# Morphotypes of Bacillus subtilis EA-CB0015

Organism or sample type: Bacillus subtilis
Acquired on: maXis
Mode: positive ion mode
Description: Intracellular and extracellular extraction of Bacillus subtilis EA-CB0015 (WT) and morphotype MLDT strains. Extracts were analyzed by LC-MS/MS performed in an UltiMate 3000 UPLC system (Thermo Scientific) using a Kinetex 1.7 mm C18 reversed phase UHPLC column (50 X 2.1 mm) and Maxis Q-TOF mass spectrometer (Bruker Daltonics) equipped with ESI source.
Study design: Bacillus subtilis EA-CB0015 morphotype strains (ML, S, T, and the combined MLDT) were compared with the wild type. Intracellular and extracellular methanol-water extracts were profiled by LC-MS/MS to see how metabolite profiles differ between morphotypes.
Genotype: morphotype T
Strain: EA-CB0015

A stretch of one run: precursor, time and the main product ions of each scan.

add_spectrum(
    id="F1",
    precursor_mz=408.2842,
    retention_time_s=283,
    msms={150.114: 3, 151.121: 4, 275.248: 9, 303.242: 100, 304.246: 22, 321.255: 10, 322.258: 2, 346.286: 3, 390.271: 5, 408.285: 22}
)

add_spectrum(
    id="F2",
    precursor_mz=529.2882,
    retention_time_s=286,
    msms={136.076: 100, 198.222: 55, 212.102: 30, 233.092: 17, 250.118: 12, 261.087: 12, 278.112: 20, 299.136: 12, 327.264: 10, 392.151: 9}
)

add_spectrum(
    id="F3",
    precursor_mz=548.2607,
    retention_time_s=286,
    msms={102.059: 13, 120.066: 97, 136.078: 14, 352.286: 22, 370.296: 62, 371.295: 33, 422.197: 12, 539.745: 13, 540.247: 19, 548.265: 100}
)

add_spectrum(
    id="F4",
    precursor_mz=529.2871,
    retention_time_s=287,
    msms={136.076: 100, 198.221: 84, 212.106: 33, 233.095: 21, 250.117: 18, 261.088: 22, 278.114: 35, 281.120: 16, 299.135: 22, 327.263: 18}
)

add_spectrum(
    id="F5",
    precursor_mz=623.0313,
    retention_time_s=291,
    msms={331.953: 15, 393.971: 27, 413.977: 16, 415.971: 14, 455.988: 21, 475.994: 24, 477.988: 41, 540.007: 100, 558.018: 33, 623.032: 98}
)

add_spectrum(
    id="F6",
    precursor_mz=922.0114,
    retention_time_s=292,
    msms={184.064: 3, 190.067: 4, 250.914: 3, 529.162: 4, 565.966: 4, 644.018: 3, 747.710: 4, 900.643: 3, 918.488: 3, 922.015: 100}
)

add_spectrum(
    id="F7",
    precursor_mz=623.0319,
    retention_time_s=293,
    msms={331.953: 12, 393.969: 24, 413.977: 15, 415.971: 15, 455.987: 21, 475.993: 23, 477.988: 36, 540.006: 100, 558.017: 33, 623.032: 88}
)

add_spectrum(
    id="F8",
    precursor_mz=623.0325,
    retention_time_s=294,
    msms={393.969: 23, 413.977: 17, 415.971: 14, 455.986: 20, 475.993: 21, 477.990: 42, 540.006: 99, 541.009: 11, 558.014: 34, 623.031: 100}
)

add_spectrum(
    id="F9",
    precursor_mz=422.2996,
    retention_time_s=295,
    msms={191.067: 3, 228.095: 3, 275.238: 5, 303.242: 100, 304.244: 27, 321.254: 16, 322.278: 4, 331.220: 4, 360.304: 14, 404.284: 5}
)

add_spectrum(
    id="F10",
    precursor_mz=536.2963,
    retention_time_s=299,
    msms={136.076: 100, 167.083: 13, 212.102: 36, 212.236: 79, 233.090: 15, 250.119: 15, 261.087: 15, 278.111: 17, 299.136: 30, 392.154: 16}
)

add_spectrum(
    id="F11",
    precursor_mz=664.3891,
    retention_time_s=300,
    msms={102.056: 25, 120.067: 100, 177.161: 5, 228.014: 5, 301.012: 5, 338.300: 9, 366.299: 12, 384.310: 75, 385.308: 18, 622.032: 30}
)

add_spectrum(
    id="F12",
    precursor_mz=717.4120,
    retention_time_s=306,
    msms={115.088: 42, 226.117: 70, 233.151: 53, 244.129: 19, 327.169: 21, 376.154: 20, 441.231: 24, 458.261: 100, 459.264: 25, 607.307: 24}
)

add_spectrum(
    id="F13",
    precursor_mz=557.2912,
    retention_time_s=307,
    msms={207.113: 3, 243.043: 7, 279.157: 4, 285.057: 18, 286.062: 5, 303.069: 35, 304.074: 6, 337.239: 4, 457.268: 8, 557.295: 100}
)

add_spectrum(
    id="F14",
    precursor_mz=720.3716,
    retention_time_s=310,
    msms={102.057: 13, 226.115: 31, 458.246: 13, 485.716: 11, 520.743: 9, 608.322: 9, 698.368: 26, 698.868: 13, 712.364: 9, 720.370: 100}
)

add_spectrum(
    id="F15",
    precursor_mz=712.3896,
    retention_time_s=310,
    msms={102.057: 82, 115.089: 100, 187.146: 19, 209.187: 19, 226.117: 70, 226.216: 63, 328.249: 44, 356.241: 40, 492.304: 26, 712.388: 26}
)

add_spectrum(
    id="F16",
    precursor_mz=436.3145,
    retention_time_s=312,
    msms={120.065: 5, 151.123: 5, 289.262: 6, 317.258: 100, 318.261: 27, 335.271: 9, 336.268: 4, 374.320: 9, 418.309: 5, 436.313: 21}
)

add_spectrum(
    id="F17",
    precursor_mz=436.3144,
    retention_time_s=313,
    msms={150.116: 4, 276.960: 4, 289.267: 5, 316.274: 4, 317.259: 100, 318.259: 13, 335.264: 7, 374.312: 6, 392.283: 4, 436.314: 19}
)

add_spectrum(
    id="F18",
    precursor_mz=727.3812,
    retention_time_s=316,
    msms={115.089: 12, 226.118: 43, 282.951: 9, 309.156: 9, 458.259: 24, 520.739: 11, 542.750: 10, 607.308: 14, 713.382: 12, 727.384: 100}
)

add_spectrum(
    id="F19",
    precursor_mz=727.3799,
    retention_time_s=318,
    msms={115.089: 16, 226.117: 26, 233.149: 24, 327.163: 10, 458.259: 40, 459.260: 13, 607.313: 16, 705.376: 11, 705.870: 15, 727.383: 100}
)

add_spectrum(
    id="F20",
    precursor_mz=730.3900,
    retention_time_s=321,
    msms={486.210: 12, 520.733: 14, 521.244: 13, 542.755: 33, 705.870: 16, 727.380: 90, 727.886: 100, 728.379: 82, 728.890: 20, 730.384: 26}
)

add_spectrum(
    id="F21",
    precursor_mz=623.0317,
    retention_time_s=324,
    msms={393.970: 21, 413.978: 13, 415.973: 13, 455.987: 18, 475.994: 26, 477.989: 40, 540.006: 100, 541.010: 14, 558.017: 34, 623.032: 81}
)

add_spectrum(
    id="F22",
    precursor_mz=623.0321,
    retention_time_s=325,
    msms={331.953: 13, 393.970: 24, 413.976: 13, 415.972: 13, 455.986: 22, 475.994: 24, 477.988: 39, 540.007: 100, 558.016: 30, 623.032: 89}
)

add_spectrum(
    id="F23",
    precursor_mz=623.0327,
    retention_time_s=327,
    msms={331.953: 13, 393.969: 24, 413.976: 18, 415.972: 14, 455.987: 21, 475.994: 26, 477.989: 38, 540.007: 100, 558.015: 30, 623.032: 86}
)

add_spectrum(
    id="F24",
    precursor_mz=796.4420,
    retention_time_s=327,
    msms={115.088: 39, 130.054: 11, 165.103: 13, 198.120: 10, 226.118: 100, 309.155: 19, 327.167: 20, 356.278: 22, 384.273: 15, 437.192: 16}
)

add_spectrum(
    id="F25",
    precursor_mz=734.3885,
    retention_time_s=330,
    msms={102.052: 14, 115.084: 24, 226.119: 36, 233.151: 14, 343.194: 22, 441.232: 16, 458.261: 40, 459.263: 14, 607.310: 15, 734.386: 100}
)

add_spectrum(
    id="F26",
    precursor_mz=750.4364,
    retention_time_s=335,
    msms={115.087: 21, 185.128: 41, 187.143: 18, 198.122: 28, 226.119: 100, 227.120: 9, 309.155: 13, 327.168: 22, 437.196: 8, 750.430: 9}
)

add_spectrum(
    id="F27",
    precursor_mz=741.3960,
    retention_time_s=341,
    msms={102.058: 12, 226.118: 15, 233.151: 12, 309.156: 12, 458.253: 15, 485.719: 12, 542.756: 13, 719.383: 29, 719.909: 17, 741.400: 100}
)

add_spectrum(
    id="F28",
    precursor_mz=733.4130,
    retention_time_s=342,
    msms={102.057: 41, 115.087: 58, 187.147: 14, 226.118: 100, 227.120: 15, 268.262: 30, 370.291: 17, 398.290: 22, 534.351: 20, 733.413: 27}
)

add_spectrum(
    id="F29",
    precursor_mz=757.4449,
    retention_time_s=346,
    msms={101.075: 11, 115.088: 33, 140.108: 13, 185.130: 43, 186.133: 10, 187.147: 10, 198.124: 23, 226.120: 100, 309.158: 10, 327.167: 17}
)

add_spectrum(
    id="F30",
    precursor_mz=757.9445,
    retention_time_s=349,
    msms={115.089: 13, 140.107: 11, 185.129: 39, 186.132: 10, 198.125: 24, 226.117: 100, 227.124: 13, 309.155: 17, 327.165: 31, 757.948: 8}
)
